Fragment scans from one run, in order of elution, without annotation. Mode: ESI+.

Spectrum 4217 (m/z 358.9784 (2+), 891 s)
strong (>30%): 91.966
medium (5-30%): 55.990 56.974 86.096 93.963

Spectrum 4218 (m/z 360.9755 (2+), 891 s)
strong (>30%): 55.990 91.966 93.963 129.018
medium (5-30%): 56.974 57.988 185.081 258.069
weak (<5%): 86.096 157.013 225.090

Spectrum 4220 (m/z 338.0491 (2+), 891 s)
strong (>30%): 112.896 114.893
medium (5-30%): 116.891
weak (<5%): 71.037 154.086 182.081 183.084 256.263

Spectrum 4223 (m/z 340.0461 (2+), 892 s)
strong (>30%): 112.896 114.893
medium (5-30%): 71.037 116.891
weak (<5%): 53.009 53.246 58.065 60.777 73.034 125.580 126.093 140.143 144.243 148.410 164.571 243.943 281.005 302.345

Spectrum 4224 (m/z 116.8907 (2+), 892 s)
strong (>30%): 116.891
medium (5-30%): 72.044 74.931 100.076 100.112
weak (<5%): 50.202 53.771 56.903 57.070 57.935 59.049 68.726 70.065 70.385 71.068 90.339 94.761 97.217 98.388 99.075

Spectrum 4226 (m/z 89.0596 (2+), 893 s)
strong (>30%): 72.937 87.004 89.060 90.948 108.958
medium (5-30%): 55.935 71.068 72.044 72.081 74.998 75.496 77.999 84.003 86.506 96.009 99.948
weak (<5%): 55.103 58.029 68.993 71.940 78.695 84.501 94.450 98.512

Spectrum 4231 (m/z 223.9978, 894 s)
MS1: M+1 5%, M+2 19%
strong (>30%): 86.096
medium (5-30%): 69.070
weak (<5%): 189.006 223.998

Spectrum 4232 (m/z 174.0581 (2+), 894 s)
strong (>30%): 102.037 128.053 174.058
medium (5-30%): 58.995 70.065 86.990 105.000 156.102
weak (<5%): 86.006 86.096 87.100 90.903 91.903 128.107 132.958 150.940 150.969

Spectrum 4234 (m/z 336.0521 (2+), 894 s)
strong (>30%): 112.896 114.893
weak (<5%): 72.081

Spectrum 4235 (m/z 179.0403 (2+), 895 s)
strong (>30%): 137.923 151.050 155.933
medium (5-30%): 80.049 96.896 108.044 118.967 133.101 151.039 161.022 173.944
weak (<5%): 52.029 53.479 68.674 79.054 114.037 121.495 121.663 123.044 126.055 126.779 136.039 136.076 140.906 161.132 164.040

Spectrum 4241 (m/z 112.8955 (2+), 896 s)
strong (>30%): 70.065 96.081 112.896
medium (5-30%): 58.065 71.940
weak (<5%): 55.054 56.050 67.054 69.033 72.081 79.054 89.951 90.001

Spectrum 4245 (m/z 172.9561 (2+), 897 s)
strong (>30%): 86.096 90.903 131.930 149.940
medium (5-30%): 108.914 132.102 167.951
weak (<5%): 69.070

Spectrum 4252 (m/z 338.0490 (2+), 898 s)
strong (>30%): 71.037 182.081
medium (5-30%): 54.112 54.283 56.481 59.217 73.034 83.958 88.849 112.896 154.086 177.043 183.085 183.884 237.497 248.950 329.230 334.054 342.074 346.623 350.748 352.076

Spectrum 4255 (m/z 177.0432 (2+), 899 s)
strong (>30%): 135.926 153.937
medium (5-30%): 94.899 94.901 118.967 171.948
weak (<5%): 91.624 112.911 116.972

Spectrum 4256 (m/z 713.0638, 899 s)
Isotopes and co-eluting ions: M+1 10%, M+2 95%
strong (>30%): 177.043 179.040
medium (5-30%): 71.037 73.034 88.064 181.038 283.050 285.046 287.043 338.050
weak (<5%): 90.061 340.047

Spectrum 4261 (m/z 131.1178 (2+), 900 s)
strong (>30%): 131.118
medium (5-30%): 88.076
weak (<5%): 56.050 58.065 70.065 84.068 84.081 87.092 89.906 113.107 129.102

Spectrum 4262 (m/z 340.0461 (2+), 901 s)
strong (>30%): 61.957 67.014 71.872 76.481 80.622 80.948 82.945 89.167 93.018 96.922 99.275 105.933 114.465 155.977 166.129 241.615 277.723 363.365

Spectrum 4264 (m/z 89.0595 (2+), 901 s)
strong (>30%): 87.004 89.060 90.948
medium (5-30%): 55.935 72.044 72.937 74.998 75.496 77.999 84.003 86.506 96.009 99.948 108.958
weak (<5%): 66.491 71.069 74.488 84.501

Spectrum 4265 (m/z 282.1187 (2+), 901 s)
strong (>30%): 150.077
weak (<5%): 136.076 137.079

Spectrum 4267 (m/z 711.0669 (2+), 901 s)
strong (>30%): 80.948 82.945 196.865 198.862 254.823 256.820 258.817
medium (5-30%): 138.906 140.904 176.066 180.805 200.859 260.814 288.048 303.938 312.783 314.779 316.309 316.776 374.733 376.732 443.417 507.630 538.153 577.400
weak (<5%): 227.702 403.563 462.769

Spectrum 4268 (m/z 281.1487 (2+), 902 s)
strong (>30%): 136.076
medium (5-30%): 80.948 82.945
weak (<5%): 72.081 91.054 119.049

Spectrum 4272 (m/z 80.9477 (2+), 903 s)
strong (>30%): 80.948
weak (<5%): 50.605 52.612 52.925 53.922 56.707 60.484 67.490 78.665 82.497 85.930

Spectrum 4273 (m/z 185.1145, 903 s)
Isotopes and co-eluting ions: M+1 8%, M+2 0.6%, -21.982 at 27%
strong (>30%): 185.115
weak (<5%): 143.979 150.953

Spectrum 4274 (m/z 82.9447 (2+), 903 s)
strong (>30%): 82.945
weak (<5%): 60.442 94.518 98.526 98.681 103.122

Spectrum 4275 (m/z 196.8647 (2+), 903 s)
strong (>30%): 80.948

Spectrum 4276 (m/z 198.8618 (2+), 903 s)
strong (>30%): 80.948 82.945

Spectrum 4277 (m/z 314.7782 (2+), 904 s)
strong (>30%): 80.948
medium (5-30%): 82.945
weak (<5%): 138.906 140.903

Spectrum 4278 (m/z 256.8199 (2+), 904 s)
strong (>30%): 80.948 82.945
weak (<5%): 138.906 140.903

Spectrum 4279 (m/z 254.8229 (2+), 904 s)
strong (>30%): 80.948
weak (<5%): 138.906

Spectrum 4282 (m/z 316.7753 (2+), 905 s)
strong (>30%): 80.948 82.945
medium (5-30%): 140.903
weak (<5%): 138.906

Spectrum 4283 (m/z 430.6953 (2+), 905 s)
strong (>30%): 80.948
medium (5-30%): 82.945 138.906 140.903 196.865 198.862

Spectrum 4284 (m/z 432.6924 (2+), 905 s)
strong (>30%): 80.948 82.945
medium (5-30%): 138.906 140.903 196.865 198.862
weak (<5%): 200.859

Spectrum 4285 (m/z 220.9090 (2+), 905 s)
strong (>30%): 80.948
weak (<5%): 104.992

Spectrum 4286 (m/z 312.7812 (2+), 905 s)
strong (>30%): 80.948
medium (5-30%): 138.906
weak (<5%): 196.865

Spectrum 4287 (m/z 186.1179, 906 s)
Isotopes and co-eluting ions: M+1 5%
strong (>30%): 186.118
weak (<5%): 70.000 79.968 105.939 108.899 137.945 166.942

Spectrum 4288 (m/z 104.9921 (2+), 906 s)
strong (>30%): 59.101 60.720 61.391 64.938 65.715 67.669 73.544 86.813 91.624 102.664 114.034 117.612 120.605

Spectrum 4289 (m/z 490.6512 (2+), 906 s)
strong (>30%): 80.948 82.945
medium (5-30%): 138.906 140.903 196.865 198.862
weak (<5%): 200.859 256.820

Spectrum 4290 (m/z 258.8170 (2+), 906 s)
strong (>30%): 80.948 82.945
medium (5-30%): 140.903

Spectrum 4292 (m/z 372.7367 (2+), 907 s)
strong (>30%): 80.948
medium (5-30%): 82.945 138.906 140.903
weak (<5%): 196.865 198.862

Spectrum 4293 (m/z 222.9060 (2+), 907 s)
strong (>30%): 80.948 82.945
medium (5-30%): 104.992

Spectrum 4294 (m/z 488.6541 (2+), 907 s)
strong (>30%): 80.948
medium (5-30%): 82.945 138.906 140.903 196.865 198.862
weak (<5%): 254.823 256.820

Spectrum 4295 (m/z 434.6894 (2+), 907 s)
strong (>30%): 80.948 82.945
medium (5-30%): 138.906 140.903 198.862 200.859
weak (<5%): 142.901 196.865

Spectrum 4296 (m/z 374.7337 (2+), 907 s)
strong (>30%): 80.948 82.945
medium (5-30%): 138.906 140.903 198.862
weak (<5%): 196.865

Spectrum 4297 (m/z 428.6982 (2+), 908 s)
strong (>30%): 80.948
medium (5-30%): 138.906 196.865

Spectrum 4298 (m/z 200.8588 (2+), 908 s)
strong (>30%): 80.948 82.945

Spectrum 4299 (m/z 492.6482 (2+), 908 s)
strong (>30%): 80.948 82.945
medium (5-30%): 138.906 140.903 196.865 198.862 200.859
weak (<5%): 142.901 256.820 258.817

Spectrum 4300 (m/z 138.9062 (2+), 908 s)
strong (>30%): 80.948

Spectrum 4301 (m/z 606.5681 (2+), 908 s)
strong (>30%): 80.948 196.865
medium (5-30%): 82.945 138.906 140.903 198.862 254.823 256.820 258.817
weak (<5%): 200.859

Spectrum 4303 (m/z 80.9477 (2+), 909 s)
strong (>30%): 80.948
weak (<5%): 51.925 53.685 54.721 57.009 61.625 62.960 64.147 66.324 66.994 69.471 70.328 71.407 76.361 77.033 78.774 89.284 98.775

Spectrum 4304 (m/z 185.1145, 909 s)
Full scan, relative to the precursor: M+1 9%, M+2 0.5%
strong (>30%): 185.115
weak (<5%): 63.052 67.080 79.049 95.873 138.945

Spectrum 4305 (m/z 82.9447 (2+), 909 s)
strong (>30%): 82.945
weak (<5%): 54.508 58.746 59.119 70.024 70.644 92.433

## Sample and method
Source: Mus musculus
Instrument: Thermo Exactive Plus Orbitrap
Genotype: wild type
Method: HILIC, positive mode
Material: bone marrow-derived macrophages
Treatment: cystine starvation plus LPS
Time: 9 h
Sample: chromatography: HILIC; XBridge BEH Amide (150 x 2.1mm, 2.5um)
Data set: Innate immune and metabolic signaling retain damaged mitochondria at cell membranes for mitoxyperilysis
